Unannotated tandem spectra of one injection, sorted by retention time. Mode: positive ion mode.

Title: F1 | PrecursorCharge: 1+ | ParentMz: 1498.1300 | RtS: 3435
m/e & Abundance \\
364.3155 & 24 \\
365.3183 & 14 \\
389.3727 & 16 \\
603.6376 & 61 \\
604.6583 & 100 \\
605.6451 & 51 \\
720.8187 & 22 \\
721.7753 & 24 \\
722.8405 & 22 \\
735.9207 & 19 \\
736.8237 & 17 \\
744.7089 & 55 \\
745.6384 & 90 \\
746.7759 & 42 \\
752.7603 & 53 \\
753.7045 & 89 \\
754.6903 & 44 \\
762.8055 & 16 \\
775.8122 & 31 \\
776.7943 & 24 \\
968.0171 & 21 \\
968.9635 & 29 \\

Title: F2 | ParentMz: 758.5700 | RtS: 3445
m/e & Abundance \\
184.0795 & 100 \\
294.3477 & 40 \\
296.3561 & 3 \\
617.6168 & 30 \\
699.5490 & 3 \\

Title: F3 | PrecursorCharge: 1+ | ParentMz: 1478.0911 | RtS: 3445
m/e & Abundance \\
389.4415 & 11 \\
390.3703 & 13 \\
392.3662 & 15 \\
702.6833 & 22 \\
703.7645 & 9 \\
720.7285 & 47 \\
734.7412 & 57 \\
735.7565 & 13 \\
744.7349 & 9 \\
745.7231 & 12 \\
746.7799 & 60 \\
747.6863 & 11 \\
748.8375 & 12 \\
758.7389 & 9 \\
759.7004 & 11 \\
760.7551 & 41 \\
761.7912 & 9 \\
776.5851 & 25 \\
777.7400 & 57 \\
778.7261 & 100 \\
917.9308 & 9 \\
1000.9637 & 11 \\

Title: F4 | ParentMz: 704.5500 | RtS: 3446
m/e & Abundance \\
95.0855 & 6 \\
97.1012 & 3 \\
109.1015 & 5 \\
121.1009 & 3 \\
124.9994 & 3 \\
135.1171 & 2 \\
184.0731 & 100 \\
185.0767 & 13 \\
266.2562 & 2 \\
266.2841 & 5 \\
267.2879 & 6 \\
268.2912 & 2 \\
313.2734 & 7 \\
314.2767 & 9 \\
315.2801 & 5 \\
339.2892 & 33 \\
340.2923 & 52 \\
341.2956 & 41 \\
364.2620 & 6 \\
365.2643 & 9 \\
366.2669 & 6 \\

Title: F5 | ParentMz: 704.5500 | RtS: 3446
m/e & Abundance \\
184.0824 & 15 \\
313.3839 & 2 \\
314.3582 & 3 \\
339.3946 & 14 \\
340.3848 & 26 \\
341.3887 & 17 \\
364.3871 & 72 \\
365.3636 & 100 \\
366.3524 & 53 \\
367.0702 & 3 \\
390.4092 & 10 \\
391.3836 & 17 \\
392.3727 & 11 \\
685.7453 & 5 \\
686.7193 & 39 \\

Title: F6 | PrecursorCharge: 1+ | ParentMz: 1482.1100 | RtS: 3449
m/e & Abundance \\
390.3187 & 9 \\
720.7799 & 37 \\
721.7535 & 34 \\
722.7278 & 6 \\
734.7004 & 54 \\
735.7294 & 68 \\
736.7223 & 12 \\
746.7349 & 75 \\
747.7548 & 100 \\
748.7349 & 33 \\
749.7365 & 15 \\
760.6978 & 34 \\
761.7429 & 35 \\
762.7672 & 17 \\
774.7865 & 7 \\
778.5895 & 19 \\
779.7194 & 26 \\
780.6893 & 17 \\
917.7343 & 8 \\
918.7550 & 11 \\
930.8481 & 6 \\
944.8914 & 6 \\

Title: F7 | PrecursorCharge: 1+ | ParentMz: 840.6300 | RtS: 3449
m/e & Abundance \\
184.0893 & 100 \\
185.0742 & 33 \\
186.0869 & 11 \\
395.3275 & 2 \\
655.6632 & 10 \\
717.5480 & 12 \\

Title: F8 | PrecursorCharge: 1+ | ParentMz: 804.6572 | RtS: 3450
m/e & Abundance \\
93.0696 & 4 \\
94.9088 & 3 \\
105.0693 & 3 \\
107.0859 & 5 \\
119.0864 & 3 \\
146.9824 & 4 \\
147.1132 & 2 \\
184.0731 & 100 \\
185.0762 & 9 \\
186.0772 & 5 \\
321.3358 & 4 \\
385.2740 & 18 \\
386.2775 & 24 \\
387.2795 & 11 \\
417.3380 & 4 \\
418.3047 & 4 \\
419.3106 & 4 \\
460.4398 & 2 \\
561.4557 & 3 \\
621.4828 & 6 \\
775.5340 & 3 \\

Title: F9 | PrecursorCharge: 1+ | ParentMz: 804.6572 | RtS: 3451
m/e & Abundance \\
184.1059 & 6 \\
385.4126 & 12 \\
386.3459 & 23 \\
387.4135 & 18 \\
388.4046 & 18 \\
417.5052 & 6 \\
418.3870 & 50 \\
419.4086 & 100 \\
420.3933 & 54 \\
536.5518 & 3 \\
605.6949 & 12 \\
619.6996 & 12 \\
635.7140 & 26 \\
637.6976 & 3 \\
663.6566 & 17 \\
744.7451 & 3 \\
745.6340 & 11 \\
761.6892 & 3 \\
786.6898 & 39 \\

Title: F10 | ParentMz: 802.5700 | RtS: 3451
m/e & Abundance \\
184.0749 & 5 \\
385.3301 & 26 \\
418.3796 & 100 \\
661.7153 & 2 \\
759.7400 & 3 \\
784.7014 & 18 \\

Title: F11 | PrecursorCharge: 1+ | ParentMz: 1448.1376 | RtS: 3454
m/e & Abundance \\
364.2211 & 14 \\
537.7893 & 20 \\
603.6984 & 51 \\
604.7998 & 66 \\
605.7391 & 61 \\
629.7489 & 6 \\
702.3379 & 12 \\
703.7317 & 28 \\
704.8892 & 22 \\
718.0158 & 7 \\
744.9584 & 53 \\
745.8477 & 40 \\
746.7490 & 100 \\
748.1476 & 13 \\
771.6590 & 13 \\
812.9528 & 16 \\
869.6770 & 6 \\
927.7661 & 7 \\
968.9434 & 14 \\
1391.9808 & 13 \\
1397.9197 & 6 \\
1416.1459 & 5 \\

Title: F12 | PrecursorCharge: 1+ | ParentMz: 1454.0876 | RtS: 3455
m/e & Abundance \\
364.2824 & 24 \\
389.4188 & 10 \\
392.4265 & 6 \\
611.6784 & 9 \\
702.6870 & 34 \\
718.7479 & 11 \\
719.7349 & 20 \\
720.7487 & 99 \\
721.6555 & 13 \\
732.7156 & 7 \\
733.7728 & 8 \\
734.6736 & 92 \\
735.7634 & 15 \\
746.7205 & 4 \\
747.7048 & 9 \\
748.8137 & 15 \\
752.6728 & 100 \\
903.7330 & 6 \\
917.7274 & 13 \\
924.9998 & 12 \\
974.9668 & 15 \\
1395.3517 & 7 \\

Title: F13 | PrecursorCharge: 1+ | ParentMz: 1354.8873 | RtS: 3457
m/e & Abundance \\
700.4583 & 10 \\
702.3063 & 9 \\
720.8328 & 7 \\
746.9532 & 37 \\
747.8259 & 6 \\
774.7571 & 10 \\
786.9790 & 100 \\
787.8818 & 53 \\
788.9854 & 45 \\
802.9199 & 12 \\
813.8561 & 12 \\
814.9210 & 9 \\
844.6931 & 24 \\
916.0540 & 22 \\
989.0291 & 10 \\
1036.8131 & 6 \\
1171.4086 & 8 \\
1279.1327 & 8 \\
1279.9706 & 8 \\
1297.1255 & 29 \\
1323.1306 & 14 \\
1337.2211 & 22 \\

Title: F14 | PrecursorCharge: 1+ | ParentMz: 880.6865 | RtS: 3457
m/e & Abundance \\
246.1270 & 37 \\
440.7275 & 11 \\
502.5902 & 6 \\
583.5311 & 23 \\
627.7267 & 10 \\
655.7780 & 12 \\
681.7677 & 12 \\
695.7782 & 15 \\
735.8068 & 15 \\
747.8105 & 7 \\
748.8700 & 43 \\
749.7825 & 100 \\
762.9989 & 8 \\
763.7906 & 37 \\
793.8340 & 8 \\
795.8804 & 9 \\
820.8676 & 17 \\
821.7933 & 32 \\
822.8264 & 33 \\
826.7809 & 14 \\
863.0603 & 30 \\
863.7295 & 21 \\

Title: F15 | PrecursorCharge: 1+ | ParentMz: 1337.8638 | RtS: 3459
m/e & Abundance \\
409.4782 & 10 \\
549.7672 & 8 \\
567.6620 & 11 \\
630.9570 & 14 \\
685.7450 & 13 \\
768.5974 & 15 \\
770.7867 & 41 \\
773.0566 & 11 \\
773.9524 & 12 \\
786.7642 & 8 \\
797.0154 & 28 \\
797.7306 & 10 \\
800.9869 & 12 \\
812.8162 & 7 \\
956.9445 & 100 \\
971.7460 & 18 \\
1154.9740 & 10 \\
1174.0653 & 13 \\
1176.0653 & 17 \\
1215.1548 & 22 \\
1288.1589 & 10 \\
1320.1036 & 82 \\

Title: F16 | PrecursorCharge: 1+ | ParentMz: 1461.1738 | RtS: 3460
m/e & Abundance \\
377.4479 & 15 \\
617.7072 & 64 \\
618.6976 & 83 \\
627.8070 & 20 \\
698.6545 & 18 \\
716.6194 & 41 \\
740.8777 & 20 \\
758.1755 & 34 \\
758.8263 & 30 \\
759.8322 & 100 \\
780.8932 & 16 \\
797.0344 & 49 \\
823.0088 & 17 \\
979.9771 & 26 \\
982.1528 & 20 \\
1099.8754 & 16 \\
1274.8757 & 25 \\
1357.0876 & 23 \\
1401.2404 & 14 \\
1403.3462 & 15 \\
1430.2571 & 31 \\
1443.1505 & 21 \\

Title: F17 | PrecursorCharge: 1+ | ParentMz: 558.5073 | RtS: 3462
m/e & Abundance \\
285.2048 & 52 \\
313.2624 & 54 \\
417.3795 & 6 \\
523.5483 & 100 \\
539.4073 & 2 \\
540.7833 & 22 \\
541.5121 & 62 \\

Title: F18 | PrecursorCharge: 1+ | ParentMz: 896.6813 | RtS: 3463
m/e & Abundance \\
246.1825 & 4 \\
262.2047 & 15 \\
490.5728 & 6 \\
491.5711 & 4 \\
512.5459 & 7 \\
583.3483 & 3 \\
655.8038 & 3 \\
683.8840 & 7 \\
709.6812 & 7 \\
710.8729 & 15 \\
711.8339 & 100 \\
755.8152 & 46 \\
764.8792 & 6 \\
765.8440 & 23 \\
811.8079 & 4 \\
836.7015 & 5 \\
837.9946 & 8 \\
838.8351 & 41 \\
850.7985 & 4 \\
860.3108 & 3 \\
878.8495 & 44 \\
879.7896 & 6 \\

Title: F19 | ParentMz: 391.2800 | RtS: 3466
m/e & Abundance \\
113.1147 & 38 \\
140.1725 & 5 \\
149.0274 & 100 \\
167.0990 & 20 \\
261.1822 & 24 \\
279.2068 & 98 \\
294.3091 & 4 \\
373.4226 & 12 \\

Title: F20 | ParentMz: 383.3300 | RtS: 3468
m/e & Abundance \\
121.1354 & 4 \\
123.1454 & 3 \\
133.1016 & 3 \\
135.1580 & 4 \\
147.0567 & 3 \\
149.1626 & 5 \\
165.1471 & 4 \\
193.2423 & 4 \\
239.2837 & 3 \\
259.2993 & 4 \\
267.3099 & 5 \\
285.2774 & 2 \\
295.2769 & 4 \\
298.8210 & 3 \\
299.6986 & 4 \\
327.2162 & 18 \\
328.2933 & 3 \\
341.6640 & 9 \\
365.4032 & 100 \\

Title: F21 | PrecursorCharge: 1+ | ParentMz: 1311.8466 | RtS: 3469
m/e & Abundance \\
296.8497 & 5 \\
528.5692 & 4 \\
566.7743 & 43 \\
600.3339 & 4 \\
606.4945 & 4 \\
699.8557 & 5 \\
744.8916 & 3 \\
745.8895 & 9 \\
746.7659 & 100 \\
772.8748 & 5 \\
930.9520 & 5 \\
1292.5519 & 8 \\
1294.1908 & 14 \\

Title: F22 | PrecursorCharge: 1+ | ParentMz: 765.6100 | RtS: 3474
m/e & Abundance \\
124.9998 & 3 \\
184.0732 & 100 \\
185.0768 & 34 \\
186.0775 & 25 \\
187.0808 & 3 \\

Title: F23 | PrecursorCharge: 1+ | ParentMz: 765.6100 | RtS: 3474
m/e & Abundance \\
184.1275 & 100 \\
185.1140 & 45 \\
186.1218 & 28 \\
187.1400 & 5 \\
624.7679 & 3 \\

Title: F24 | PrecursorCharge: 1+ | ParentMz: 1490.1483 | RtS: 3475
m/e & Abundance \\
718.7961 & 16 \\
720.8538 & 9 \\
728.6454 & 4 \\
744.1805 & 4 \\
744.8409 & 24 \\
746.7587 & 35 \\
757.0746 & 4 \\
758.8868 & 15 \\
760.9584 & 5 \\
762.6834 & 100 \\
763.4487 & 5 \\
770.8581 & 4 \\
772.0803 & 8 \\
772.9795 & 17 \\
785.8387 & 7 \\
786.7435 & 7 \\
788.7905 & 8 \\
903.8201 & 4 \\
927.5728 & 4 \\
989.1042 & 4 \\
1431.5747 & 5 \\
1472.2240 & 8 \\

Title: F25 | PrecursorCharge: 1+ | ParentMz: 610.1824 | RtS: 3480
m/e & Abundance \\
149.0449 & 17 \\
167.0554 & 4 \\
221.0842 & 28 \\
225.0428 & 3 \\
239.0948 & 14 \\
266.9990 & 4 \\
281.0513 & 14 \\
285.0099 & 28 \\
299.0619 & 20 \\
344.9765 & 5 \\
355.0700 & 100 \\
400.9845 & 12 \\
415.0368 & 10 \\
418.9951 & 7 \\
489.0554 & 2 \\

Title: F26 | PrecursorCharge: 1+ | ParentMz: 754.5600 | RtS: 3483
m/e & Abundance \\
361.3850 & 15 \\
362.4077 & 24 \\
363.4064 & 15 \\
390.4766 & 3 \\
392.4483 & 67 \\
393.4180 & 100 \\
394.4034 & 57 \\
613.7993 & 11 \\
736.7191 & 38 \\
737.5320 & 2 \\

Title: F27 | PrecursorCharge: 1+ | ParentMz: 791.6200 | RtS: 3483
m/e & Abundance \\
125.0000 & 6 \\
184.0733 & 100 \\
185.0770 & 30 \\
186.0777 & 21 \\
187.0811 & 3 \\

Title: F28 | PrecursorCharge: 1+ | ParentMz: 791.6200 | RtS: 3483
m/e & Abundance \\
184.0674 & 100 \\
185.0891 & 38 \\
186.0921 & 26 \\
187.0533 & 4 \\
650.7285 & 3 \\
748.7034 & 6 \\

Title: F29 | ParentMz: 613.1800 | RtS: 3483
m/e & Abundance \\
149.0451 & 17 \\
221.0841 & 23 \\
222.0848 & 16 \\
223.0804 & 13 \\
239.0950 & 11 \\
240.0953 & 10 \\
282.0515 & 8 \\
283.0482 & 7 \\
285.0094 & 9 \\
286.0096 & 8 \\
287.0066 & 10 \\
299.0621 & 10 \\
300.0625 & 12 \\
301.0591 & 12 \\
355.0700 & 40 \\
356.0707 & 80 \\
357.0679 & 94 \\
358.0683 & 100 \\
403.9835 & 9 \\
417.0347 & 9 \\
418.0349 & 14 \\
492.0538 & 7 \\

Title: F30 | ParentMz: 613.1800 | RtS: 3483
m/e & Abundance \\
221.1342 & 5 \\
222.1327 & 5 \\
223.2189 & 2 \\
267.1721 & 2 \\
281.2068 & 3 \\
282.1801 & 5 \\
283.1218 & 4 \\
284.2137 & 4 \\
355.1560 & 35 \\
356.1880 & 82 \\
357.1982 & 91 \\
358.1808 & 100 \\
359.0945 & 2 \\
372.2149 & 6 \\
373.2556 & 6 \\
374.1967 & 7 \\
418.1433 & 2 \\
492.2268 & 2 \\
580.2549 & 15 \\
596.1973 & 9 \\

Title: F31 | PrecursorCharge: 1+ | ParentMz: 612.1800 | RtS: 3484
m/e & Abundance \\
149.0449 & 24 \\
167.0555 & 5 \\
221.0841 & 31 \\
222.0847 & 8 \\
223.0803 & 12 \\
239.0947 & 15 \\
241.0909 & 6 \\
281.0512 & 11 \\
283.0479 & 8 \\
285.0097 & 22 \\
286.0101 & 10 \\
287.0069 & 17 \\
299.0618 & 16 \\
300.0623 & 7 \\
301.0596 & 13 \\
346.9745 & 5 \\
355.0698 & 61 \\
356.0706 & 37 \\
357.0678 & 100 \\
402.9825 & 15 \\
417.0346 & 13 \\
420.9918 & 7 \\

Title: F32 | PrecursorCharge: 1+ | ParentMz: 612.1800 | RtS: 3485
m/e & Abundance \\
221.1926 & 4 \\
222.1386 & 2 \\
223.2832 & 2 \\
281.1314 & 4 \\
282.1531 & 3 \\
283.1922 & 4 \\
355.1845 & 54 \\
356.1929 & 35 \\
357.1666 & 100 \\
371.2468 & 3 \\
373.1832 & 7 \\
579.2296 & 9 \\
595.2380 & 5 \\

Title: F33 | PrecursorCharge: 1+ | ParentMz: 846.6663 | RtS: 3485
m/e & Abundance \\
184.0752 & 31 \\
208.0639 & 3 \\
439.5128 & 2 \\
504.4201 & 3 \\
505.5986 & 3 \\
545.3679 & 3 \\
555.6978 & 3 \\
575.7466 & 3 \\
659.7998 & 12 \\
660.7006 & 22 \\
661.7462 & 79 \\
663.7866 & 5 \\
689.9606 & 4 \\
704.8534 & 14 \\
705.7632 & 100 \\
718.2396 & 4 \\
786.7001 & 5 \\
787.7600 & 19 \\
788.7826 & 92 \\
803.8983 & 3 \\
828.8938 & 6 \\
829.8503 & 5 \\

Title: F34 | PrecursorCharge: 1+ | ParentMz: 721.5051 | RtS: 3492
m/e & Abundance \\
184.1286 & 100 \\
185.1115 & 34 \\
483.4501 & 2 \\
580.7300 & 15 \\
581.7087 & 53 \\
598.6838 & 7 \\
607.7204 & 3 \\
663.6406 & 29 \\
705.6052 & 3 \\

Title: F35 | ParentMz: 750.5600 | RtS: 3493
m/e & Abundance \\
184.1821 & 13 \\
185.1217 & 9 \\
366.3344 & 3 \\
385.7064 & 4 \\
387.4183 & 35 \\
390.3809 & 100 \\
391.0935 & 2 \\
414.3670 & 4 \\
439.5170 & 7 \\
457.6805 & 2 \\
607.2466 & 8 \\
608.8153 & 5 \\
609.7557 & 28 \\
627.8766 & 5 \\
663.6863 & 54 \\
664.7434 & 2 \\
678.8794 & 3 \\
707.7086 & 60 \\
714.8521 & 3 \\
715.6979 & 3 \\
732.7928 & 18 \\
733.9138 & 3 \\

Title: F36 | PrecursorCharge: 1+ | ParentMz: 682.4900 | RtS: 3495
m/e & Abundance \\
142.1456 & 3 \\
162.1134 & 3 \\
189.1043 & 10 \\
205.0246 & 4 \\
293.2976 & 7 \\
337.3734 & 6 \\
399.3755 & 15 \\
426.4001 & 3 \\
470.7272 & 11 \\
502.8031 & 23 \\
506.9860 & 4 \\
514.3582 & 8 \\
520.6467 & 9 \\
555.8419 & 7 \\
558.7949 & 6 \\
563.2959 & 6 \\
607.7684 & 4 \\
609.2250 & 6 \\
664.7929 & 3 \\
665.6188 & 100 \\
666.4164 & 16 \\

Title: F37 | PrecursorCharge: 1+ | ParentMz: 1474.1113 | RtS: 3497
m/e & Abundance \\
460.4492 & 12 \\
587.4703 & 5 \\
605.7454 & 49 \\
606.7389 & 100 \\
712.7260 & 8 \\
728.6376 & 21 \\
729.8746 & 55 \\
746.1282 & 35 \\
747.4994 & 98 \\
758.8480 & 6 \\
787.4896 & 8 \\
864.7135 & 6 \\
870.7106 & 15 \\
896.9376 & 37 \\
995.1796 & 13 \\
1249.9384 & 6 \\
1366.0743 & 15 \\
1457.3491 & 55 \\

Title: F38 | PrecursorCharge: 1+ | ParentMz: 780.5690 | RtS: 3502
m/e & Abundance \\
387.3892 & 5 \\
388.3883 & 8 \\
389.3777 & 6 \\
390.4784 & 3 \\
391.3964 & 4 \\
392.3929 & 19 \\
393.4132 & 20 \\
394.4033 & 12 \\
611.7461 & 2 \\
639.7310 & 100 \\
762.7722 & 7 \\

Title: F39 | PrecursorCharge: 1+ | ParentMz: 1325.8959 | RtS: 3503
m/e & Abundance \\
439.2855 & 6 \\
495.3922 & 26 \\
551.4223 & 23 \\
607.4720 & 24 \\
663.5869 & 100 \\
664.3457 & 7 \\

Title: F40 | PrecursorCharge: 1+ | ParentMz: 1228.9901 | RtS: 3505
m/e & Abundance \\
482.7513 & 6 \\
487.4677 & 13 \\
576.1846 & 23 \\
579.4775 & 16 \\
581.6140 & 12 \\
619.5203 & 8 \\
652.9630 & 7 \\
757.5337 & 11 \\
784.7869 & 10 \\
790.6387 & 18 \\
796.8262 & 14 \\
815.0420 & 20 \\
822.9519 & 13 \\
835.8082 & 30 \\
902.8359 & 5 \\
916.8276 & 27 \\
1062.8752 & 26 \\
1088.3651 & 25 \\
1092.9116 & 9 \\
1194.1670 & 14 \\
1208.0829 & 7 \\
1212.5084 & 100 \\

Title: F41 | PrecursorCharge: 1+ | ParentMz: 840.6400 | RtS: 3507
m/e & Abundance \\
184.0888 & 100 \\
185.1137 & 29 \\
186.1075 & 10 \\
655.7817 & 18 \\

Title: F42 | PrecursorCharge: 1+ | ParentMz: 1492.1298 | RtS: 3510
m/e & Abundance \\
605.6829 & 100 \\
746.1201 & 13 \\
746.7332 & 58 \\

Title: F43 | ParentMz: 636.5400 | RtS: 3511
m/e & Abundance \\
287.3091 & 4 \\
288.3584 & 8 \\
314.3813 & 39 \\
315.3640 & 25 \\
362.4166 & 5 \\
363.4229 & 4 \\
601.6511 & 15 \\
618.6635 & 9 \\
619.6917 & 100 \\

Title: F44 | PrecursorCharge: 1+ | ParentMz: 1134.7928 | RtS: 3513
m/e & Abundance \\
392.4376 & 17 \\
430.8772 & 17 \\
467.3788 & 26 \\
491.4552 & 23 \\
496.3920 & 39 \\
504.5750 & 22 \\
508.4785 & 35 \\
528.5061 & 15 \\
548.2805 & 14 \\
606.8641 & 17 \\
630.9546 & 67 \\
660.8221 & 13 \\
850.8727 & 74 \\
868.6548 & 25 \\
878.6262 & 16 \\
1021.8895 & 39 \\
1036.9486 & 16 \\
1042.1450 & 26 \\
1075.9071 & 34 \\
1093.9972 & 19 \\
1096.9559 & 22 \\
1117.1373 & 100 \\

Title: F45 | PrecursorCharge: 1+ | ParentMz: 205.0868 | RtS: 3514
m/e & Abundance \\
104.0560 & 39 \\
109.8715 & 45 \\
163.9685 & 100 \\

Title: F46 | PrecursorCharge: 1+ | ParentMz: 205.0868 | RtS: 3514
m/e & Abundance \\
149.0683 & 100 \\
150.0253 & 18 \\
158.1201 & 3 \\
163.9273 & 49 \\
177.0491 & 2 \\
178.1793 & 3 \\
187.1356 & 5 \\

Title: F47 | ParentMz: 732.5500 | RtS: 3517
m/e & Abundance \\
184.0965 & 100 \\
185.0875 & 3 \\
589.7336 & 8 \\
590.7104 & 56 \\
591.6931 & 58 \\
714.8361 & 3 \\

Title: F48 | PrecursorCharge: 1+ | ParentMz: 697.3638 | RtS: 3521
m/e & Abundance \\
340.0928 & 33 \\
566.6906 & 2 \\
677.6967 & 2 \\
678.8156 & 8 \\
679.8088 & 21 \\
680.4661 & 100 \\

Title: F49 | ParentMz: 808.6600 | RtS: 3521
m/e & Abundance \\
184.0802 & 40 \\
185.0260 & 2 \\
524.3330 & 2 \\
625.6865 & 8 \\
628.8447 & 11 \\
646.8612 & 5 \\
666.0885 & 2 \\
667.6892 & 49 \\
748.8300 & 7 \\
749.7238 & 100 \\
765.6538 & 7 \\
790.7736 & 41 \\
791.5658 & 3 \\

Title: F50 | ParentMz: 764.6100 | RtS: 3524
m/e & Abundance \\
184.0732 & 100 \\
185.0769 & 23 \\
186.0775 & 11 \\
262.2527 & 6 \\
764.6032 & 2 \\

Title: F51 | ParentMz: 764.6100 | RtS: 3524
m/e & Abundance \\
184.1408 & 100 \\
185.0876 & 29 \\
186.1196 & 13 \\
584.7224 & 24 \\
586.7013 & 4 \\
602.7549 & 8 \\
623.6534 & 4 \\

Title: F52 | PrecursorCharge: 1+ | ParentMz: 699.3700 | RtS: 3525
m/e & Abundance \\
165.2095 & 2 \\
323.3514 & 67 \\
324.3742 & 32 \\
325.3627 & 55 \\
340.1823 & 11 \\
341.1959 & 8 \\
342.1318 & 12 \\
342.8025 & 2 \\
568.8585 & 15 \\
680.7230 & 7 \\
681.8355 & 30 \\
682.5248 & 100 \\

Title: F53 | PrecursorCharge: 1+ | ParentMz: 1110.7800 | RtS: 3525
m/e & Abundance \\
358.4226 & 10 \\
394.4186 & 10 \\
403.4015 & 10 \\
483.3388 & 14 \\
496.9594 & 8 \\
501.3554 & 21 \\
508.3554 & 17 \\
534.6350 & 20 \\
625.5310 & 8 \\
690.7018 & 9 \\
720.6940 & 9 \\
723.0168 & 15 \\
772.6989 & 19 \\
797.9502 & 12 \\
801.9159 & 11 \\
848.7559 & 22 \\
1016.0509 & 9 \\
1027.9949 & 8 \\
1041.1320 & 10 \\
1074.8525 & 12 \\
1092.9091 & 100 \\
1094.1376 & 16 \\

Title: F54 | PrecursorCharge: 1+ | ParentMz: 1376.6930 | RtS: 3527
m/e & Abundance \\
616.2983 & 27 \\
631.6074 & 41 \\
728.5985 & 20 \\
735.7678 & 30 \\
765.6827 & 37 \\
771.0250 & 52 \\
772.4490 & 66 \\
784.7654 & 55 \\
793.5632 & 22 \\
992.6938 & 39 \\
1110.9087 & 63 \\
1206.2917 & 36 \\
1236.1572 & 52 \\
1251.9832 & 35 \\
1287.2231 & 33 \\
1317.2294 & 34 \\
1319.0634 & 35 \\
1340.7476 & 32 \\
1344.0643 & 23 \\
1344.9976 & 41 \\
1358.1709 & 100 \\
1359.0929 & 32 \\

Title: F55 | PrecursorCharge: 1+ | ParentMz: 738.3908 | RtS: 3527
m/e & Abundance \\
120.9650 & 6 \\
139.0552 & 4 \\
164.0086 & 6 \\
184.0734 & 78 \\
185.0769 & 34 \\
186.0777 & 37 \\
187.0821 & 7 \\
218.7483 & 4 \\
252.2693 & 11 \\
264.2689 & 100 \\
311.2946 & 22 \\
360.0168 & 5 \\
472.9210 & 4 \\
615.7198 & 5 \\
724.4832 & 6 \\

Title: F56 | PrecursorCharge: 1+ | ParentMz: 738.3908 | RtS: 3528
m/e & Abundance \\
184.1400 & 24 \\
185.1981 & 13 \\
186.1873 & 7 \\
187.1555 & 5 \\
378.4492 & 42 \\
465.4726 & 6 \\
482.4731 & 3 \\
546.7927 & 7 \\
558.7013 & 100 \\
560.9148 & 8 \\
576.7373 & 24 \\
597.7093 & 12 \\
614.8654 & 4 \\
662.9424 & 3 \\
663.6133 & 44 \\
665.1917 & 4 \\
679.6870 & 7 \\
695.7427 & 48 \\
696.5682 & 7 \\
719.7770 & 5 \\
720.8340 & 13 \\
721.8009 & 9 \\

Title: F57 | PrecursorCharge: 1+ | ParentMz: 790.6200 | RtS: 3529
m/e & Abundance \\
124.9999 & 3 \\
184.0733 & 100 \\
185.0770 & 21 \\
186.0776 & 8 \\
252.2686 & 2 \\
262.2528 & 6 \\
264.2687 & 24 \\
282.2793 & 3 \\

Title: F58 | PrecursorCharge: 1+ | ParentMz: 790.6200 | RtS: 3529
m/e & Abundance \\
184.1210 & 100 \\
185.1082 & 26 \\
186.1332 & 8 \\
406.4116 & 5 \\
598.7853 & 3 \\
610.7423 & 96 \\
612.7032 & 14 \\
628.7765 & 27 \\

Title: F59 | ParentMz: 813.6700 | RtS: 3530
m/e & Abundance \\
184.0399 & 100 \\
185.0333 & 26 \\
186.0354 & 9 \\
628.5700 & 2 \\
754.4705 & 5 \\
795.8629 & 26 \\

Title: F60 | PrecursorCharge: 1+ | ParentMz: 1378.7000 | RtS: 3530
m/e & Abundance \\
443.9586 & 19 \\
480.3533 & 31 \\
611.5184 & 19 \\
616.2952 & 33 \\
758.6254 & 40 \\
778.5231 & 24 \\
792.6294 & 35 \\
796.5936 & 40 \\
811.9774 & 66 \\
812.8478 & 87 \\
813.7565 & 25 \\
835.8702 & 34 \\
853.6932 & 18 \\
959.7000 & 25 \\
1013.7673 & 23 \\
1040.0942 & 20 \\
1041.9851 & 91 \\
1049.8615 & 19 \\
1195.8877 & 37 \\
1217.3774 & 20 \\
1360.2125 & 100 \\
1361.2200 & 17 \\

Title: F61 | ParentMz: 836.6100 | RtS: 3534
m/e & Abundance \\
184.0289 & 43 \\
651.6486 & 29 \\
653.6690 & 18 \\
776.8817 & 13 \\
777.6931 & 100 \\
778.6486 & 4 \\
818.5765 & 3 \\

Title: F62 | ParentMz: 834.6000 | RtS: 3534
m/e & Abundance \\
184.1198 & 26 \\
651.8372 & 6 \\
693.7593 & 3 \\
774.8048 & 25 \\
775.7629 & 100 \\
776.4554 & 5 \\

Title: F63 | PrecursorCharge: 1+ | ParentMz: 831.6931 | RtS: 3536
m/e & Abundance \\
184.0385 & 100 \\
184.8651 & 3 \\
504.4044 & 3 \\
772.7642 & 6 \\
813.7897 & 10 \\
822.1968 & 3 \\

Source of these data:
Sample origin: Mus musculus; MERS coronavirus
Acquired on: LTQ Orbitrap Velos
Study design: Lipidomics of lungs from hDPP4 transgenic mice infected with mouse-adapted icMERS-CoV at two doses, compared with mock-infected controls, sampled on days 2, 4 and 7. The study is part of a multi-omics compendium of host responses to viral infection.
This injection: time: day 7; strain: C57BL/6J-hDPP4; dose: 5x10^6 pfu; material: lung; treatment: icMERS-CoV MA1 infection, 5x10^6 pfu; method: lipidomics LC-MS/MS positive mode, LTQ Orbitrap Velos, HSS T3
Project: Mouse lung lipidome response to an icMERS coronavirus MM001
